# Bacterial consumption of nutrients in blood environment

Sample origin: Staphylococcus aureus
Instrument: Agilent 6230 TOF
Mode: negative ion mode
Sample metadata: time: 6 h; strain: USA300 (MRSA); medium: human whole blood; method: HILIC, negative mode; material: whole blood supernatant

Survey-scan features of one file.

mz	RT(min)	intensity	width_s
178.888	1.59	9.5e3	5
1115.950	1.59	9.3e3	9
766.749	1.59	8.9e3	5
504.179	1.59	7.4e3	6
497.288	1.59	7.3e3	8
236.980	1.60	3.3e4	9
322.005	1.60	2.3e4	6
526.832	1.60	2.2e4	7
744.766	1.60	1.4e4	5
638.344	1.60	1.3e4	19
252.906	1.60	1.2e4	6
517.214	1.60	1.2e4	8
393.082	1.60	1.2e4	11
494.100	1.60	9.9e3	6
552.091	1.60	8.2e3	5
353.081	1.62	3.2e4	9
291.022	1.62	2.2e4	8
317.024	1.62	1.9e4	7
256.922	1.62	1.7e4	10
508.114	1.62	1.4e4	9
558.970	1.62	1.4e4	4
572.990	1.62	1.3e4	6
319.045	1.62	9.7e3	12
293.927	1.62	9.4e3	6
1017.971	1.64	2.5e4	14
346.078	1.64	2.0e4	4
287.049	1.64	1.9e4	7
619.284	1.64	1.9e4	6
369.070	1.64	1.8e4	7
1045.992	1.64	1.7e4	8
249.972	1.64	1.6e4	8
624.327	1.64	1.6e4	19
216.032	1.64	1.1e4	6
310.000	1.64	9.3e3	4
391.150	1.64	8.2e3	9
1056.918	1.65	3.1e4	16
549.091	1.65	1.9e4	10
500.972	1.65	1.8e4	6
597.285	1.65	1.6e4	18
599.309	1.65	1.3e4	8
